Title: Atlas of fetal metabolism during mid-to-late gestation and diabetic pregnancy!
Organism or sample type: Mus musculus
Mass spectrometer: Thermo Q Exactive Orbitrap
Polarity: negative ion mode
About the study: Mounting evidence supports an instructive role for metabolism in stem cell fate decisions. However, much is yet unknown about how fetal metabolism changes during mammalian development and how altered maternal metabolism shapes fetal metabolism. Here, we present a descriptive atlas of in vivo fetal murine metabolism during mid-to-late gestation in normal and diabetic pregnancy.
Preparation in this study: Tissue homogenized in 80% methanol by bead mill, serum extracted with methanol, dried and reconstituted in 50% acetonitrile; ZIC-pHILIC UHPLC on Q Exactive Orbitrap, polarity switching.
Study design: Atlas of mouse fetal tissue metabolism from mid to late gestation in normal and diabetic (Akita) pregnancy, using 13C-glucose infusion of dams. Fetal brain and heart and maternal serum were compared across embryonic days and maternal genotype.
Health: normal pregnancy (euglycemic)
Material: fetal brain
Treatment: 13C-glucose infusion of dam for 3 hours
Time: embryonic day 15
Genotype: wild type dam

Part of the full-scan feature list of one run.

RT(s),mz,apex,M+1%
1138,334.8938,1.6e4,-
1142,276.9009,2.3e4,-
1142,325.1837,1.4e4,-
1146,306.8968,2.5e4,-
1146,311.1683,1.7e4,-
1149,154.9461,3.5e4,-
1152,194.9514,1.4e5,-
1152,336.8674,3.6e4,-
1152,171.9592,1.5e4,-
1156,260.9232,1.6e4,-
1160,182.8975,7.2e4,-
1160,184.8931,2.4e4,-
1163,160.9636,2.9e4,-
1167,294.9111,4.4e4,-
1177,183.0280,7.1e4,-
1177,165.9422,1.5e4,-
1181,354.8780,6.8e4,18
1181,234.9442,3.6e4,-
1185,354.9033,1.5e4,-
1188,182.9556,5.8e4,-
1192,183.0295,8.1e4,-
1192,185.0276,2.7e4,-
1195,254.9303,2.5e4,-
1195,410.8351,1.5e4,-
1202,254.9186,1.8e5,-
1202,182.9901,8.5e4,-
1202,174.9662,1.3e4,-
1206,176.9409,2.9e4,-
1206,184.9515,1.8e4,-
1206,288.0699,1.5e4,-
1209,178.9745,2.9e4,-
1209,300.9039,1.5e4,-
1213,96.9587,1.4e4,-
1213,94.9695,1.4e4,-
1213,152.9259,1.3e4,-
1216,182.9349,9.1e4,-
1216,182.9877,7.0e4,-
1216,184.9315,2.9e4,-
1216,182.9456,1.5e4,-
1220,182.9976,2.0e4,-
1220,315.8849,1.9e4,-
1223,184.8940,2.4e4,-
1223,123.9451,2.1e4,-
1227,184.9869,2.8e4,-
1227,268.9199,1.4e4,-
1230,182.9898,7.7e4,-
1230,136.9481,1.4e4,-
1230,94.9821,1.3e4,-
1234,372.8757,2.0e4,-
1234,394.8594,1.4e4,-
1237,251.9467,3.5e4,-
1241,329.9239,3.4e4,-
1241,372.9140,1.4e4,-
1244,192.9186,1.5e4,-
1251,134.9843,7.1e4,-
1251,78.9576,1.7e4,-
1251,256.9155,1.5e4,-
1254,133.0170,1.7e4,-
1254,352.8943,1.3e4,-
1258,120.9710,1.8e5,-
1258,388.8533,2.1e4,-
1258,350.8939,1.2e4,-
1261,182.8965,8.1e4,-
1261,182.9387,2.7e4,-
1265,255.9182,2.0e4,-
1265,232.9365,1.5e4,-
1269,182.9880,5.4e4,-
1269,198.9486,2.2e4,-
1269,192.9748,1.7e4,-
1269,173.9690,1.7e4,-
1272,328.8873,2.1e4,-
1272,312.9095,1.7e4,-
1272,182.9810,1.6e4,-
1272,206.9366,1.3e4,-
1275,183.0304,6.7e4,-
1275,252.9435,3.1e4,-
1275,292.9159,2.3e4,-
1279,182.8987,7.4e4,-
1279,154.9710,4.8e4,-
1279,234.9320,2.2e4,-
1282,276.9256,2.3e4,-
1282,184.9519,1.9e4,-
1289,194.9635,2.2e4,-
1293,154.9585,7.5e4,-
1293,168.9600,5.5e4,-
1293,370.8926,1.6e4,-
1293,94.9823,1.5e4,-
1296,228.9270,1.8e4,-
1303,182.9904,7.8e4,-
1303,182.9381,6.3e4,-
1303,243.9800,3.3e4,-
1303,184.9872,2.6e4,-
1303,212.9496,2.2e4,-
1317,182.9875,5.9e4,-
1320,232.9489,2.9e4,-
1320,152.9823,2.8e4,-
1320,272.9161,1.6e4,-
1320,185.0290,1.5e4,-
1327,184.9889,2.3e4,-
1327,184.9345,2.3e4,-
1327,184.9523,1.6e4,-
1327,216.9148,1.2e4,-
1335,183.0277,7.1e4,-
1338,348.8607,1.9e4,-
1342,176.9348,3.8e4,-
1342,268.0708,2.5e4,-
1342,245.9770,1.3e4,-
1348,190.9178,2.8e4,-
1348,112.9346,2.1e4,-
1352,113.0343,1.7e4,-
1355,134.9598,6.3e4,-
1355,114.9503,5.8e4,-
1355,158.9748,2.2e4,-
1355,132.9830,1.7e4,-
1359,222.9143,1.4e5,-
1359,140.9643,1.2e5,12
1359,180.9571,8.4e4,13
1359,182.8966,6.9e4,-
1359,74.9924,6.3e4,-
1359,148.9606,3.7e4,-
1359,256.8902,3.5e4,-
1359,188.9535,2.6e4,-
1359,305.9939,2.1e4,-
1359,214.9329,2.0e4,-
1359,150.9368,2.0e4,-
1359,284.0482,1.5e4,-
1359,322.8616,1.4e4,-
1359,168.9476,1.3e4,-
1359,76.9900,1.2e4,-
1362,182.9874,7.3e4,-
1362,106.0397,5.5e4,-
1362,246.9293,4.9e4,-
1362,109.0394,4.6e4,-
1362,262.9077,3.5e4,-
1362,83.0237,2.8e4,-
1362,328.8783,2.6e4,-
1362,136.0503,2.3e4,-
1362,288.8863,2.1e4,-
1362,121.0394,2.0e4,-
1362,125.0343,2.0e4,-
1362,122.0346,1.7e4,-
1362,132.0554,1.6e4,-
1362,107.0237,1.5e4,-
1362,148.0504,1.5e4,-
1362,166.0605,1.5e4,-
1362,290.0163,1.4e4,-
1362,134.0347,1.4e4,-
1362,97.0394,1.3e4,-
1362,240.0218,1.3e4,-
1362,166.0297,1.3e4,-
1366,272.0183,2.9e4,-
1366,184.9516,2.3e4,-
1369,290.0288,4.9e4,-
1369,312.0107,4.4e4,-
1369,182.9304,4.3e4,-
1369,117.9274,2.5e4,-
1369,377.9821,2.0e4,-
1369,316.0441,1.7e4,-
1372,325.1836,2.1e5,19
1372,116.9272,2.0e5,-
1372,194.9049,1.9e5,-
1372,314.8855,1.1e5,-
1372,235.1207,1.0e5,15
1372,297.1525,9.0e4,19
1372,414.8444,5.5e4,20
1372,339.1991,5.2e4,22
1372,332.8957,5.1e4,16
1372,221.1539,3.5e4,-
1372,195.9049,3.2e4,-
1372,272.8828,3.2e4,-
1372,276.1963,2.5e4,-
1372,330.9212,2.5e4,-
1372,498.8278,2.1e4,-
1372,253.1441,2.0e4,-
1372,156.9539,1.7e4,-
1372,264.1602,1.6e4,-
1372,316.8818,1.3e4,-
1376,406.9016,1.9e5,23
1376,173.9564,1.0e5,15
1376,182.9547,8.2e4,-
1376,174.9536,6.9e4,-
1376,392.8627,6.4e4,20
1376,292.1915,5.9e4,21
1376,265.1476,4.4e4,-
1376,182.9986,2.4e4,-
1376,207.0111,2.2e4,-
1376,492.8711,2.2e4,-
1376,291.1997,2.0e4,-
1376,388.8910,1.6e4,-
1376,235.1331,1.6e4,-
1376,488.8761,1.5e4,-
1376,311.2950,1.3e4,-
1376,234.1492,1.2e4,-
1376,520.8089,1.2e4,-
1379,232.9240,1.4e5,-
1379,154.9461,1.4e5,-
1379,189.1306,4.2e4,-
1379,490.8731,3.0e4,-
1379,248.0796,2.6e4,-
1379,485.1330,2.5e4,-
1379,499.1485,2.5e4,-
1379,148.9513,2.2e4,-
1379,277.1838,2.0e4,-
1379,226.1804,1.7e4,-
1379,436.8260,1.6e4,-
1379,155.9457,1.4e4,-
1379,207.1382,1.3e4,-
1379,299.2587,1.3e4,-
1379,166.0458,1.2e4,-
1379,361.2593,1.2e4,-
1382,76.9686,1.2e5,-
1382,235.1809,8.9e4,13
1382,235.9529,5.4e4,-
1382,134.9718,4.6e4,-
1382,208.9337,4.5e4,-
1382,205.1588,4.4e4,-
1382,194.9391,3.6e4,-
1382,310.9017,3.1e4,-
1382,160.0755,2.2e4,-
1382,233.9236,2.2e4,-
1382,278.1869,2.2e4,-
1382,79.9556,2.1e4,-
1382,247.1810,2.0e4,-
1382,133.0645,1.7e4,-
1382,292.8909,1.5e4,-
1382,313.9305,1.5e4,-
1382,234.9209,1.4e4,-
1382,329.2876,1.4e4,-
1382,236.1650,1.4e4,-
1382,248.1650,1.3e4,-
1385,248.9727,4.8e4,-
1385,158.9105,2.9e4,-
1385,182.9958,2.8e4,-
1385,160.9103,2.7e4,-
1385,123.9008,2.4e4,-
1385,167.1178,2.4e4,-
1385,105.9346,2.3e4,-
1385,484.8786,2.2e4,-
1385,233.1904,1.9e4,-
1385,127.9469,1.8e4,-
1385,163.1115,1.6e4,-
1385,210.9308,1.5e4,-
1385,176.8423,1.4e4,-
1385,107.9328,1.3e4,-
1389,96.9835,2.2e4,-
1392,411.0890,6.8e4,18
1392,184.8949,2.9e4,-
1392,94.9552,2.6e4,-
1392,510.8749,1.4e4,-
1396,182.8980,9.8e4,-
1396,343.0627,4.5e4,-
1396,358.8798,3.1e4,27
1396,120.0441,3.0e4,-
1403,184.9370,4.3e4,-
1403,182.9278,2.5e4,-
1406,182.9374,1.0e5,-
1406,306.0760,2.6e4,-
1406,338.8946,1.2e4,-
1410,114.9349,4.2e4,-
1410,335.9015,2.2e4,-
1410,166.1112,1.6e4,-
1410,376.8902,1.3e4,-
1410,436.8565,1.2e4,-
1414,124.0060,2.6e4,-
1417,336.8979,8.3e4,27
1417,94.9545,2.7e4,-
1417,116.9331,2.3e4,-
1417,186.9325,1.9e4,-
1421,167.0525,1.5e4,-
1421,396.8642,1.3e4,-
1425,184.9369,5.3e4,-
1428,137.9392,2.0e5,-
1428,183.0300,9.9e4,-
1428,182.9548,8.5e4,-
1428,184.9860,3.4e4,-
1428,184.9515,2.7e4,-
1428,94.9760,1.6e4,-
1432,182.9880,9.8e4,-
1432,79.9555,1.9e4,-
1432,398.0202,1.6e4,-
1439,139.9368,3.2e4,-
1443,182.9912,8.3e4,-
1443,182.9813,2.2e4,-
1443,166.0602,1.6e4,-
1446,184.9892,3.1e4,-
1446,301.9311,1.6e4,-
1450,396.0249,3.3e4,-
1450,185.0281,3.3e4,-
1450,94.9888,2.6e4,-
1450,95.0041,2.5e4,-
1450,166.0755,2.1e4,-
1450,136.9472,2.1e4,-
1450,182.9435,2.0e4,-
1453,166.1089,2.1e4,-
1453,94.9832,1.5e4,-
1457,166.0293,2.1e4,-
1464,182.9355,1.2e5,-
1464,184.9321,3.7e4,-
1464,94.9689,3.1e4,-
1468,182.9965,2.9e4,-
1468,440.8714,2.4e4,-
1471,182.8965,1.1e5,-
1479,182.9558,8.2e4,-
1479,94.9553,2.1e4,-
1479,165.9980,1.7e4,-
1482,182.8987,1.0e5,-
1482,183.0304,8.3e4,-
1482,380.9048,4.0e4,-
1482,184.8947,3.4e4,-
1482,302.9274,3.1e4,-
1482,379.9083,2.3e4,-
1482,241.9644,2.1e4,-
1486,184.9514,2.8e4,-
1486,166.0458,1.5e4,-
1493,183.0280,1.1e5,-
1493,185.0262,3.7e4,-
1493,95.0035,2.4e4,-
1493,167.0526,1.6e4,-
1497,480.8639,1.2e4,-
1500,439.8748,1.3e4,-
1508,79.9556,2.5e4,-
1522,166.0763,2.3e4,-
1522,166.0605,1.5e4,-
1526,184.9879,3.6e4,-
1529,167.0523,1.5e4,-
1533,75.0074,1.7e5,-
1533,185.0259,3.6e4,-
1533,184.8955,2.1e4,-
1537,166.0775,2.6e4,-
1540,182.9908,1.0e5,-
1540,183.0306,8.3e4,-
1540,182.8994,6.3e4,-
1540,94.9916,3.7e4,-
1540,166.0458,1.8e4,-
1540,169.1221,1.3e4,-
1544,182.9550,8.5e4,-
1551,182.9366,1.1e5,-
1551,184.9330,3.6e4,-
1551,94.9693,2.0e4,-
1554,182.8968,1.1e5,-
1554,184.8926,3.7e4,-
1554,182.9789,2.5e4,-
1554,165.9958,2.4e4,-
1554,182.9446,2.3e4,-
1562,167.0525,1.6e4,-
1572,116.9271,2.9e4,-
1576,182.9552,8.8e4,-
1576,194.9050,2.6e4,-
1583,184.9867,3.1e4,-
1583,166.0757,2.5e4,-
1590,95.0037,1.6e4,-
1590,183.0012,1.2e4,-
1593,183.0289,1.1e5,-
1593,185.0273,3.9e4,-
1600,184.9517,2.6e4,-
1600,94.9695,1.7e4,-
1608,182.8984,1.2e5,-
1608,184.8944,3.9e4,-
1608,166.0649,1.8e4,-
1611,182.9909,1.0e5,-
1611,184.9885,3.5e4,-
1625,182.9362,1.2e5,-
1625,184.9326,3.7e4,-
1625,166.0294,2.9e4,-
1629,169.0855,1.2e4,-
1632,166.0778,2.7e4,-
1643,182.9878,9.0e4,-
1643,184.9685,1.9e4,-
1653,167.0525,1.8e4,-
1657,183.0276,1.1e5,-
